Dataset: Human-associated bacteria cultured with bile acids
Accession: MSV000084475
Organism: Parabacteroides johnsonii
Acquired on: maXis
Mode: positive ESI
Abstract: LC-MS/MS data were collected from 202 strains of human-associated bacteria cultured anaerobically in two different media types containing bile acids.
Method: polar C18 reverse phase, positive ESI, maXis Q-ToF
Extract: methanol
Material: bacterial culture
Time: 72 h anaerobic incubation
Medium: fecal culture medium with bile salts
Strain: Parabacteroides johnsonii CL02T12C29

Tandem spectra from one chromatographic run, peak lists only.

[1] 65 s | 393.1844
> 30 %: 200.129 / 339.157
10–30 %: 164.108 / 166.121 / 201.134 / 340.163
≤ 10 %: 84.044 / 84.079 / 86.098 / 87.100 / 96.044 / 98.096 / 99.042 / 102.053 / 107.086 / 108.044 / 112.048 / 128.106 / 129.102 / 135.079 / 148.060 / 182.118 / 183.123 / 196.096 / 202.075 / 216.123 / 218.140 / 228.119 / 246.133 / 262.097 / 270.180 / 293.146

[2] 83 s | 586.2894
> 30 %: 152.057
10–30 %: 97.029 / 217.117 / 442.225
≤ 10 %: 132.013 / 141.103 / 158.115 / 187.078 / 199.075 / 226.120 / 227.060 / 227.105 / 229.121 / 230.127 / 240.048 / 250.096 / 254.117 / 266.123 / 274.143 / 290.089 / 310.685 / 313.159 / 324.170 / 334.144 / 346.158 / 392.032 / 394.201 / 402.421 / 422.162 / 423.152 / 440.944 / 445.200 / 461.085 / 467.218 / 469.221 / 514.951

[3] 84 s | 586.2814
> 30 %: 152.057
10–30 %: 97.027 / 217.118 / 256.126
≤ 10 %: 84.084 / 115.081 / 129.098 / 153.063 / 155.080 / 168.068 / 169.097 / 173.088 / 183.080 / 188.100 / 197.157 / 224.107 / 227.072 / 229.118 / 239.099 / 260.117 / 285.153 / 290.146 / 295.147 / 306.108 / 338.115 / 340.112 / 352.159 / 371.188 / 379.088 / 383.952 / 401.992 / 424.220 / 442.226 / 456.189 / 464.059 / 488.013

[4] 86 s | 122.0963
> 30 %: 79.053 / 103.055 / 105.069
10–30 %: 77.038 / 91.053 / 95.048 / 105.045
≤ 10 %: 78.042 / 78.986 / 90.944 / 96.052 / 104.056 / 106.077 / 118.063 / 119.893 / 120.080

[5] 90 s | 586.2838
> 30 %: 155.082 / 217.117 / 218.120 / 226.120 / 242.111 / 352.156 / 442.226
10–30 %: 97.027 / 115.088 / 130.052 / 152.055 / 169.098 / 181.102 / 185.169 / 206.094 / 215.078 / 247.114 / 256.135 / 268.129 / 274.139 / 276.138 / 290.089 / 299.138 / 299.686 / 304.045 / 313.152 / 358.865 / 367.098 / 370.174 / 376.127 / 441.318 / 459.154 / 463.198 / 523.552 / 568.257 / 586.276

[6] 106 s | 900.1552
> 30 %: 279.135
10–30 %: 116.069 / 132.065 / 136.075 / 280.136
≤ 10 %: 120.080 / 133.069 / 145.078 / 152.056 / 261.133 / 262.107 / 301.113 / 403.045 / 525.694 / 560.141 / 723.475

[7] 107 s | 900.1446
> 30 %: 279.136
10–30 %: 116.072 / 132.064 / 136.076 / 280.138
≤ 10 %: 114.058 / 119.050 / 120.079 / 262.108 / 338.138 / 357.182 / 399.978 / 472.019 / 604.146 / 735.486 / 748.792

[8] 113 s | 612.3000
> 30 %: 155.079 / 229.121 / 454.226
10–30 %: 116.015 / 139.081 / 154.946 / 169.096 / 173.042 / 178.033 / 208.040 / 219.078 / 226.116 / 230.079 / 252.138 / 256.135 / 282.943 / 286.136 / 288.147 / 323.167 / 331.218 / 342.091 / 352.418 / 360.054 / 379.018 / 383.187 / 404.984 / 459.006 / 480.231 / 482.228 / 485.057 / 488.841 / 513.043 / 522.162 / 523.961 / 608.697 / 612.297

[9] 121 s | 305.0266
> 30 %: 165.996 / 173.987 / 184.007 / 215.980
10–30 %: 86.096 / 155.975 / 185.009 / 197.968
≤ 10 %: 86.989 / 87.098 / 98.058 / 100.037 / 127.088 / 128.038 / 132.100 / 134.110 / 145.059 / 158.021 / 159.120 / 161.968 / 167.994 / 171.080 / 179.994 / 182.997 / 190.964 / 195.008 / 209.108 / 216.983 / 217.975 / 241.014

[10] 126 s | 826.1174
> 30 %: 188.072 / 622.028
10–30 %: 205.098 / 623.030
≤ 10 %: 189.073 / 206.099

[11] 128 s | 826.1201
> 30 %: 622.028
10–30 %: 188.071 / 205.097 / 623.034
≤ 10 %: 189.073 / 540.011

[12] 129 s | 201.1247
> 30 %: 118.065 / 146.060
10–30 %: 84.080 / 86.095 / 117.055 / 119.071 / 124.064 / 143.069 / 144.079 / 154.943 / 159.089
≤ 10 %: 85.088 / 86.003 / 101.033 / 105.034 / 114.039 / 117.928 / 118.939 / 121.052 / 126.952 / 127.032 / 128.108 / 130.063 / 132.013 / 134.955 / 138.094 / 140.048 / 142.954 / 146.958 / 147.063 / 148.005 / 153.103 / 162.088 / 170.058 / 188.067 / 197.016

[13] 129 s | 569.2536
> 30 %: 116.072 / 187.109 / 188.069 / 268.133 / 286.141 / 287.143 / 333.160 / 383.189
10–30 %: 96.044 / 130.067 / 132.010 / 142.049 / 169.098 / 170.041 / 183.074 / 186.026 / 187.070 / 213.087 / 226.124 / 235.057 / 238.117 / 245.064 / 253.007 / 255.148 / 266.124 / 284.130 / 311.171 / 328.989 / 329.134 / 345.180 / 384.204 / 397.174 / 409.213 / 440.222 / 451.219 / 566.190

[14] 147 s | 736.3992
> 30 %: 86.097 / 116.072 / 120.079 / 171.076 / 173.090 / 183.150 / 186.092 / 211.146 / 226.118 / 240.171 / 263.139 / 325.190 / 354.179 / 355.172 / 383.230 / 423.225 / 451.231 / 564.316 / 736.399
10–30 %: 129.104 / 169.135 / 212.143 / 239.121 / 268.166 / 269.163 / 286.170 / 336.171 / 384.234 / 428.235 / 436.264 / 440.248 / 446.772 / 493.278 / 536.321 / 608.339 / 621.339

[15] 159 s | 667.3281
> 30 %: 116.070 / 185.092 / 217.135 / 227.104 / 233.096 / 245.131 / 479.752
10–30 %: 167.078 / 197.131 / 226.156 / 246.132 / 261.093 / 326.180 / 465.752 / 480.257 / 537.285 / 537.774 / 633.342 / 634.348
≤ 10 %: 117.072 / 215.090 / 228.135 / 286.147 / 302.143 / 316.203 / 341.134 / 351.701 / 358.147 / 365.677 / 389.217 / 427.261 / 516.275 / 538.290 / 550.235 / 558.733 / 617.328

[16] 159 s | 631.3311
> 30 %: 266.113 / 329.199 / 337.186 / 365.180 / 422.204
10–30 %: 116.071 / 169.131 / 171.075 / 286.141 / 394.214 / 399.197 / 423.207 / 424.211 / 426.240 / 444.216 / 507.291
≤ 10 %: 136.078 / 211.144 / 226.119 / 254.154 / 272.166 / 298.117 / 323.190 / 338.203 / 339.189 / 373.207 / 398.236 / 421.459 / 423.171 / 424.107 / 451.214 / 539.117 / 574.766 / 585.291 / 611.800 / 629.243

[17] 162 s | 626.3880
> 30 %: 351.204 / 623.031
10–30 %: 183.154 / 211.145 / 266.113 / 352.210 / 608.375 / 624.031
≤ 10 %: 140.081 / 155.081 / 168.077 / 171.078 / 185.169 / 186.089 / 213.129 / 228.130 / 240.171 / 283.144 / 286.154 / 289.947 / 321.128 / 339.237 / 350.219 / 368.227 / 378.214 / 379.199 / 396.230 / 441.316 / 449.174 / 450.279 / 478.995 / 491.555 / 539.995 / 541.013 / 558.012 / 559.018

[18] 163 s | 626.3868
> 30 %: 623.033
10–30 %: 183.149 / 351.209 / 541.012 / 624.035
≤ 10 %: 84.044 / 168.081 / 186.086 / 198.125 / 211.143 / 213.155 / 238.117 / 266.118 / 283.134 / 311.946 / 337.189 / 350.216 / 368.232 / 379.194 / 407.213 / 442.317 / 458.985 / 467.305 / 477.003 / 477.285 / 477.984 / 478.996 / 520.999 / 527.168 / 540.008 / 542.007 / 559.028 / 569.328 / 608.371 / 609.396 / 622.030

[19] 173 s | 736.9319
> 30 %: 213.125
10–30 %: 116.070 / 228.130 / 278.148 / 495.591 / 500.163 / 516.805 / 527.288 / 548.454 / 639.272 / 671.989 / 735.326
≤ 10 %: 120.079 / 127.081 / 142.085 / 170.060 / 258.074 / 288.019 / 296.204 / 306.125 / 335.104 / 389.164 / 409.233 / 438.222 / 440.259 / 472.448 / 479.159 / 511.295 / 511.473 / 545.612 / 566.450 / 580.287 / 599.268 / 644.011 / 646.662 / 671.003

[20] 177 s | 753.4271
> 30 %: 169.132 / 197.128 / 229.157 / 230.115 / 258.107 / 338.136 / 409.207 / 437.202 / 624.880 / 625.385 / 744.926 / 753.422
10–30 %: 86.095 / 170.136 / 212.102 / 213.091 / 230.159 / 240.094 / 242.083 / 246.134 / 259.113 / 310.212 / 331.159 / 339.139 / 367.233 / 376.225 / 436.221 / 454.229 / 527.320 / 550.301 / 567.315 / 625.879 / 744.422 / 745.426
≤ 10 %: 355.158 / 731.840

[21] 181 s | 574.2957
> 30 %: 116.070 / 169.134 / 187.107 / 376.225
10–30 %: 86.095 / 110.073 / 120.085 / 183.146 / 197.127 / 215.107 / 279.144 / 302.148 / 473.272 / 479.254 / 572.359
≤ 10 %: 85.029 / 117.073 / 136.080 / 140.072 / 211.144 / 217.141 / 245.128 / 269.015 / 361.332 / 383.222 / 386.255 / 421.138 / 422.093 / 425.002 / 451.933 / 457.524 / 459.176 / 461.286 / 467.214 / 474.280 / 534.946

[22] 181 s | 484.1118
> 30 %: 303.085
10–30 %: 125.079 / 151.055 / 153.016 / 153.137 / 169.097 / 178.069 / 179.032 / 182.009 / 185.052 / 201.127 / 217.066 / 224.154 / 225.039 / 234.998 / 241.102 / 245.008 / 246.071 / 247.113 / 252.065 / 283.898 / 285.075 / 288.996 / 294.030 / 298.971 / 299.071 / 304.093 / 306.150 / 319.373 / 327.183 / 352.972 / 386.137 / 402.925 / 404.160 / 413.985 / 481.181

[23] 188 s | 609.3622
> 30 %: 266.116 / 351.204
10–30 %: 126.053 / 233.173 / 240.175 / 325.857 / 351.165 / 352.208 / 359.037 / 379.195 / 380.117 / 380.205 / 384.363 / 430.990 / 478.270 / 478.760 / 486.953 / 507.761 / 511.146 / 587.606
≤ 10 %: 164.078 / 200.179 / 251.120 / 266.017 / 324.150 / 332.086 / 356.875 / 361.345 / 370.893 / 429.068 / 482.695 / 494.966 / 504.700 / 523.932 / 542.504 / 554.615

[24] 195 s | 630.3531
> 30 %: 229.153
10–30 %: 110.072 / 142.087 / 187.107 / 200.142 / 217.135 / 223.156 / 234.135 / 244.109 / 259.847 / 281.073 / 344.166 / 347.113 / 351.199 / 365.186 / 458.200 / 462.263 / 466.747 / 487.005 / 565.293 / 568.970 / 577.324 / 622.023
≤ 10 %: 152.073 / 183.146 / 184.095 / 191.032 / 273.088 / 284.043 / 287.104 / 352.041 / 388.991 / 421.063 / 438.788 / 558.016 / 579.960

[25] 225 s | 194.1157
> 30 %: 107.049 / 135.044
10–30 %: 136.046 / 170.913 / 194.118
≤ 10 %: 77.039 / 90.903 / 98.974 / 111.010 / 112.059 / 118.918 / 123.969 / 124.111 / 128.891 / 130.065 / 134.947 / 135.119 / 138.964 / 142.825 / 143.995 / 148.091 / 154.938 / 161.998 / 162.899 / 165.992 / 175.096 / 186.927 / 187.938 / 188.920 / 188.957 / 192.178

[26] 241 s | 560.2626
> 30 %: 560.263
10–30 %: 554.255 / 558.247
≤ 10 %: 85.064 / 107.086 / 140.142 / 153.110 / 203.038 / 238.984 / 259.020 / 263.106 / 296.942 / 300.085 / 305.016 / 330.961 / 335.037 / 339.082 / 339.962 / 340.967 / 380.804 / 390.348 / 403.763 / 406.868 / 412.391 / 418.022 / 433.172 / 469.533 / 484.270 / 490.563 / 501.736 / 506.215 / 524.261 / 524.333 / 528.945 / 539.238 / 557.261

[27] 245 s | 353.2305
> 30 %: 353.231
10–30 %: 80.946 / 95.085 / 99.989 / 124.118 / 133.101 / 134.977 / 139.987 / 143.095 / 152.989 / 165.129 / 181.050 / 183.043 / 222.996 / 237.979 / 242.919 / 248.120 / 255.218 / 264.982 / 269.254 / 270.994 / 275.890 / 277.106 / 283.914 / 284.950 / 287.000 / 289.145 / 295.131 / 307.997 / 312.011 / 315.968 / 336.177 / 351.178
≤ 10 %: 110.976 / 215.058 / 220.910

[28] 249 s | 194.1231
> 30 %: 135.044
10–30 %: 107.048 / 108.049
≤ 10 %: 77.038 / 84.965 / 123.093 / 134.011 / 140.947 / 150.941 / 152.913 / 154.940 / 163.039 / 174.983 / 182.925 / 188.924

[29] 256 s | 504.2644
> 30 %: 504.263
≤ 10 %: 106.072 / 117.961 / 125.097 / 134.067 / 134.134 / 154.018 / 179.078 / 184.064 / 193.022 / 200.902 / 220.133 / 236.948 / 237.024 / 269.113 / 292.776 / 294.850 / 295.191 / 297.139 / 317.348 / 370.104 / 379.901 / 389.694 / 403.902 / 409.322 / 427.115 / 434.224 / 437.907 / 441.255 / 460.286 / 460.759 / 461.272 / 468.252 / 484.429 / 486.244 / 487.255

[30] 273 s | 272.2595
> 30 %: 88.075 / 118.995 / 130.045 / 142.126 / 146.989 / 152.923 / 152.950 / 180.924 / 197.954 / 214.071 / 223.151 / 230.063 / 234.930 / 238.904 / 239.956 / 254.247 / 256.273 / 256.882 / 266.976 / 270.317 / 272.263
10–30 %: 85.103 / 100.078 / 106.071 / 154.935 / 155.085 / 169.003 / 204.934 / 204.973 / 205.008 / 208.888 / 213.095 / 229.077 / 240.828 / 265.946 / 266.892
